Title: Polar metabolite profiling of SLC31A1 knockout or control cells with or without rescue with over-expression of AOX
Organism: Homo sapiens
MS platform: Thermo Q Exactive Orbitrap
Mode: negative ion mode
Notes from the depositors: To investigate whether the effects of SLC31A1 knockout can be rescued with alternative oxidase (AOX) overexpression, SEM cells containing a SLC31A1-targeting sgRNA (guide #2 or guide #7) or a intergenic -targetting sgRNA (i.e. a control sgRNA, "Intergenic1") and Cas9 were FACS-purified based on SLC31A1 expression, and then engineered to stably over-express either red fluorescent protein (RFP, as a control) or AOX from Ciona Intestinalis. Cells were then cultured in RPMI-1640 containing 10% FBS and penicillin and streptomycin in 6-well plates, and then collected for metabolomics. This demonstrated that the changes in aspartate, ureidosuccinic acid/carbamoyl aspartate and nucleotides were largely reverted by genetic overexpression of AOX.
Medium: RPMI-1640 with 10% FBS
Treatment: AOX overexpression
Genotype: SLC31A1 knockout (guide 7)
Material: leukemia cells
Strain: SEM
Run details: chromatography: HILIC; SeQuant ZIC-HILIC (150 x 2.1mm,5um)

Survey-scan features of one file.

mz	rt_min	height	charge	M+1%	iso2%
128.964	3.57	1.4e6	-	-	-
180.988	3.60	1.5e6	-	-	-
247.977	3.60	6.7e5	-	-	-
234.970	3.62	1.3e6	-	-	-
140.990	3.62	1.1e6	-	-	-
76.748	3.62	6.9e5	-	-	-
244.008	3.62	5.1e5	-	-	-
618.959	3.64	1.4e6	-	-	-
243.985	3.65	1.4e6	-	-	-
229.016	3.65	1.4e6	-	-	-
156.996	3.65	9.9e5	-	-	-
263.974	3.65	6.9e5	-	-	-
198.986	3.67	8.0e5	-	-	-
260.014	3.69	7.5e5	-	-	-
168.046	3.70	1.3e6	-	-	-
180.988	3.72	1.1e6	-	-	-
136.994	3.72	1.1e6	-	-	-
150.990	3.72	1.0e6	-	-	-
241.975	3.75	1.2e6	-	-	-
260.970	3.75	1.1e6	-	-	-
395.050	3.77	1.5e6	-	-	-
111.009	3.77	1.1e6	-	-	-
156.001	3.82	1.3e6	-	-	-
294.961	3.82	1.2e6	-	-	-
291.957	3.82	1.1e6	-	-	-
275.013	3.84	9.3e5	-	-	-
138.942	3.90	1.2e6	-	-	-
306.841	3.90	1.1e6	-	-	-
235.978	3.92	1.2e6	-	-	-
289.954	3.97	1.4e6	-	-	-
228.009	4.00	1.4e6	-	-	-
795.944	4.00	1.1e6	-	-	-
306.843	4.02	8.4e5	-	-	-
305.979	4.07	1.3e6	-	-	-
263.973	4.07	1.0e6	-	-	-
395.915	4.14	1.4e6	-	-	-
246.985	4.22	1.3e6	-	-	-
258.873	4.22	7.9e5	-	-	-
138.943	4.24	1.3e6	-	-	-
88.107	4.27	1.5e6	-	-	-
